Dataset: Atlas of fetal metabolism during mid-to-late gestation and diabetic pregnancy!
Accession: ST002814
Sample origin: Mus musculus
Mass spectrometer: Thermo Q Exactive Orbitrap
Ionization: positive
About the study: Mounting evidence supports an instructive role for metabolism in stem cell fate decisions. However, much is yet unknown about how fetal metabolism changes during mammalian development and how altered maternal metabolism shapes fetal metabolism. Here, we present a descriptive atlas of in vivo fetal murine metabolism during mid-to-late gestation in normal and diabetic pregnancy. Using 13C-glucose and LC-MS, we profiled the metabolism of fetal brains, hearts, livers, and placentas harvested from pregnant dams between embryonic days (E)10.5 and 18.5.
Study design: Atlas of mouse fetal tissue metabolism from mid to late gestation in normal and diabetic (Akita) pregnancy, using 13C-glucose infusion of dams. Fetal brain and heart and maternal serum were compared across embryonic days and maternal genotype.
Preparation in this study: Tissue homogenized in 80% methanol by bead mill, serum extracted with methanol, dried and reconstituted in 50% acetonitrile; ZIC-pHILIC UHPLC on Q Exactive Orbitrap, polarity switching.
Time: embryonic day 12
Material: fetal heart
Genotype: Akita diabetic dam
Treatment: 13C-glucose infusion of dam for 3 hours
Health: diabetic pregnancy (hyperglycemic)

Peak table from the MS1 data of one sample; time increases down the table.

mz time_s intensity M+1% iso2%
263.2118 1378 1.1e4 - -
680.4798 1378 1.1e4 - -
264.2070 1378 1.1e4 - -
331.2013 1378 1.1e4 - -
201.1851 1378 9.8e3 - -
173.1286 1378 9.6e3 - -
280.9837 1378 9.1e3 - -
193.1700 1378 9.1e3 - -
247.1804 1378 8.8e3 - -
188.1647 1378 8.6e3 - -
421.1732 1378 8.4e3 - -
179.1068 1378 8.4e3 - -
170.1541 1378 8.4e3 - -
388.2117 1378 7.9e3 - -
268.1038 1378 5.9e3 - -
237.1962 1382 1.7e5 15 -
236.0738 1382 1.1e5 14 -
169.1337 1382 4.3e4 - -
219.0475 1382 3.5e4 - -
151.0867 1382 3.1e4 - -
225.1961 1382 2.9e4 - -
212.1312 1382 2.8e4 - -
180.1020 1382 2.4e4 - -
433.3568 1382 2.4e4 - -
400.8873 1382 2.0e4 - -
144.1384 1382 2.0e4 - -
338.3416 1382 1.9e4 - -
284.2948 1382 1.7e4 - -
222.1851 1382 1.6e4 - -
162.0915 1382 1.5e4 - -
181.1335 1382 1.5e4 - -
616.1764 1382 1.4e4 - -
318.9388 1382 1.3e4 - -
230.1177 1382 1.2e4 - -
154.1227 1382 1.2e4 - -
122.0967 1382 1.2e4 - -
194.1541 1382 1.1e4 - -
226.1224 1382 1.0e4 - -
91.0548 1382 1.0e4 - -
208.1810 1382 9.8e3 - -
149.0599 1382 9.5e3 - -
140.9591 1382 7.1e3 - -
220.1332 1385 5.4e4 - -
202.1228 1385 4.9e4 - -
236.2010 1385 2.6e4 - -
195.1857 1385 2.5e4 - -
181.1699 1385 2.4e4 - -
188.9578 1385 2.0e4 - -
190.9574 1385 1.9e4 - -
245.2013 1385 1.6e4 - -
313.9830 1385 1.1e4 - -
179.1179 1385 9.1e3 - -
288.2071 1385 8.5e3 - -
261.1959 1385 8.5e3 - -
204.1384 1385 7.0e3 - -
274.2739 1388 2.4e5 17 -
246.2427 1388 2.2e5 14 -
158.0965 1388 2.1e4 - -
139.1231 1388 1.4e4 - -
226.1593 1388 1.3e4 - -
183.0807 1388 1.3e4 - -
313.3211 1388 9.4e3 - -
218.2114 1392 7.9e4 13 -
122.0603 1392 7.1e4 7 -
144.0808 1392 1.4e4 - -
198.0914 1392 1.4e4 - -
614.5713 1392 1.0e4 - -
195.1133 1392 9.1e3 - -
219.1492 1392 8.8e3 - -
285.2899 1392 6.5e3 - -
184.1697 1396 1.8e4 - -
367.1326 1396 4.9e3 - -
321.9134 1396 4.3e3 - -
147.0553 1399 6.9e3 - -
112.0509 1399 4.6e3 - -
138.0663 1403 1.9e4 - -
117.1389 1403 4.3e3 - -
212.0629 1406 2.5e4 - -
136.1122 1406 7.8e3 - -
642.6027 1406 5.9e3 - -
300.9281 1406 5.8e3 - -
213.1957 1406 4.7e3 - -
371.0291 1406 4.1e3 - -
212.1791 1410 1.2e4 - -
127.0868 1410 3.5e3 - -
151.0325 1413 6.5e3 - -
128.0708 1413 3.7e3 - -
298.3465 1417 6.4e3 - -
154.9903 1417 4.8e3 - -
157.1336 1417 4.7e3 - -
194.1291 1417 3.9e3 - -
242.2840 1421 2.2e4 18 -
270.3152 1421 7.4e3 - -
212.0704 1421 5.1e3 - -
296.2581 1421 4.4e3 - -
115.0950 1421 4.0e3 - -
141.0659 1421 3.4e3 - -
214.2528 1424 1.8e4 - -
391.9602 1424 1.7e4 - -
164.9706 1424 5.6e3 - -
169.0019 1428 6.9e3 - -
193.0020 1432 3.9e4 - -
196.0130 1432 6.9e3 - -
181.9971 1432 5.1e3 - -
361.2118 1432 4.1e3 - -
89.0715 1432 3.5e3 - -
194.1539 1435 5.8e3 - -
207.0176 1435 5.1e3 - -
217.0820 1435 3.4e3 - -
212.1379 1439 5.6e3 - -
244.2632 1442 4.6e3 - -
171.1053 1442 3.6e3 - -
225.1843 1442 3.3e3 - -
212.0737 1446 9.7e3 - -
495.9343 1446 4.1e3 - -
513.9450 1446 3.7e3 - -
180.9817 1450 1.1e4 - -
295.9726 1450 7.1e3 - -
500.8897 1450 4.6e3 - -
287.2215 1450 4.0e3 - -
170.0814 1450 3.6e3 - -
347.1960 1450 3.4e3 - -
212.1767 1453 2.9e4 - -
79.0405 1453 6.0e3 - -
138.0914 1457 3.3e3 - -
333.1886 1461 3.2e3 - -
214.1433 1464 3.1e3 - -
188.0918 1468 4.2e3 - -
380.3364 1468 4.1e3 - -
285.1804 1468 4.1e3 - -
231.1589 1468 3.6e3 - -
130.0322 1468 3.6e3 - -
327.0775 1472 3.5e3 - -
240.1229 1472 3.3e3 - -
208.1627 1475 4.3e3 - -
268.1541 1475 4.2e3 - -
201.1485 1475 3.8e3 - -
260.1490 1475 3.8e3 - -
187.2250 1475 3.4e3 - -
199.1328 1475 3.3e3 - -
168.1383 1479 4.7e3 - -
161.0962 1479 3.8e3 - -
242.1750 1482 4.9e3 - -
262.1651 1482 3.7e3 - -
242.1387 1482 3.6e3 - -
192.1385 1482 3.4e3 - -
210.0284 1486 6.0e3 - -
209.1535 1486 4.7e3 - -
536.1651 1486 4.7e3 - -
258.2791 1486 4.6e3 - -
269.2108 1486 4.4e3 - -
408.3681 1486 4.4e3 - -
196.1332 1486 4.1e3 - -
280.1541 1486 3.8e3 - -
251.1275 1489 4.1e3 - -
297.2422 1489 3.5e3 - -
139.0754 1493 3.9e3 - -
171.1378 1497 2.1e4 - -
382.0403 1497 4.6e3 - -
268.1905 1497 3.9e3 - -
304.2996 1504 1.9e4 22 -
212.1157 1504 7.8e3 - -
257.2218 1504 4.7e3 - -
243.1952 1504 4.1e3 - -
302.1383 1504 3.9e3 - -
230.2478 1507 5.8e4 14 -
212.1789 1507 1.8e4 - -
171.0899 1507 8.2e3 - -
135.1169 1507 5.3e3 - -
538.0123 1507 4.9e3 - -
319.1662 1507 4.3e3 - -
318.9385 1507 3.9e3 - -
238.1996 1507 3.3e3 - -
347.1961 1511 3.9e3 - -
273.1440 1511 3.8e3 - -
399.2125 1514 5.0e3 - -
309.1805 1514 5.0e3 - -
199.0968 1514 4.2e3 - -
204.0866 1514 3.9e3 - -
89.0796 1514 3.7e3 - -
194.1540 1518 7.0e3 - -
344.2270 1518 4.9e3 - -
194.1290 1518 4.0e3 - -
242.1390 1518 3.9e3 - -
171.0878 1522 9.4e3 - -
201.1849 1522 4.6e3 - -
231.1589 1522 3.8e3 - -
228.2685 1529 1.0e4 - -
409.2443 1529 6.8e3 - -
285.1804 1529 4.7e3 - -
128.0708 1529 4.6e3 - -
180.1132 1529 4.2e3 - -
241.1445 1529 3.9e3 - -
141.0658 1529 3.8e3 - -
167.0816 1529 3.7e3 - -
371.0294 1532 3.5e3 - -
202.2166 1536 2.9e4 - -
324.1438 1536 4.6e3 - -
218.2116 1536 4.3e3 - -
89.0715 1536 4.0e3 - -
171.0536 1539 6.3e3 - -
468.3890 1539 5.2e3 - -
380.1732 1539 4.3e3 - -
129.0660 1539 3.7e3 - -
137.0250 1543 4.2e3 - -
117.1389 1543 4.1e3 - -
171.0884 1546 1.1e4 - -
331.1732 1546 5.1e3 - -
171.1241 1546 4.6e3 - -
424.1854 1553 4.2e3 - -
79.0405 1553 4.2e3 - -
206.0892 1553 4.2e3 - -
627.1152 1553 3.6e3 - -
171.1205 1557 8.3e3 - -
212.0705 1557 6.6e3 - -
193.1434 1557 5.4e3 - -
251.1275 1557 4.3e3 - -
211.0967 1557 4.0e3 - -
200.2372 1560 8.0e3 - -
327.0777 1560 5.2e3 - -
157.1337 1560 4.7e3 - -
237.1853 1560 3.4e3 - -
212.0634 1563 3.2e4 - -
212.1183 1563 9.3e3 - -
331.1859 1563 4.2e3 - -
154.1227 1563 4.1e3 - -
214.2166 1567 1.1e4 - -
213.1958 1567 7.3e3 - -
223.1689 1567 4.2e3 - -
226.1223 1567 3.8e3 - -
212.1204 1570 5.8e3 - -
158.1904 1574 2.5e4 - -
174.1853 1574 6.6e3 - -
138.0914 1578 4.6e3 - -
170.0814 1584 3.9e3 - -
186.2217 1588 4.5e4 14 -
188.0919 1588 5.4e3 - -
291.2723 1588 5.0e3 - -
219.1955 1588 4.5e3 - -
361.1752 1588 4.4e3 - -
268.1541 1592 4.6e3 - -
262.9432 1592 4.3e3 - -
536.1648 1592 4.1e3 - -
302.1383 1592 3.9e3 - -
194.1539 1595 6.3e3 - -
128.0708 1595 4.4e3 - -
211.0672 1595 4.0e3 - -
333.1892 1595 4.0e3 - -
190.1440 1599 4.2e3 - -
127.0868 1599 4.2e3 - -
171.0535 1606 5.2e3 - -
212.0122 1609 2.0e4 - -
280.1211 1609 4.3e3 - -
247.2267 1609 3.5e3 - -
139.0866 1613 4.1e3 - -
129.0661 1613 4.0e3 - -
194.1291 1613 3.9e3 - -
240.1230 1616 4.4e3 - -
212.1366 1620 1.3e4 - -
212.0506 1620 8.3e3 - -
324.1441 1620 4.4e3 - -
243.1954 1623 4.7e3 - -
216.2322 1627 1.2e4 - -
234.1853 1634 4.5e3 - -
241.1797 1634 4.3e3 - -
371.3155 1634 4.1e3 - -
327.0776 1637 4.7e3 - -
309.1807 1637 4.3e3 - -
89.0715 1637 4.3e3 - -
218.2115 1637 3.6e3 - -
212.1305 1641 3.8e4 - -
171.1205 1641 7.8e3 - -
234.0382 1641 4.0e3 - -
275.0909 1641 3.8e3 - -
219.1955 1644 4.0e3 - -
205.1184 1644 3.9e3 - -
406.2027 1644 3.8e3 - -
212.1762 1648 3.0e4 - -
171.1046 1651 5.4e3 - -
452.3944 1651 4.8e3 - -
229.1994 1651 4.0e3 - -
104.0827 1654 3.7e3 - -
213.0944 1658 2.0e4 - -
79.0297 1658 6.2e3 - -
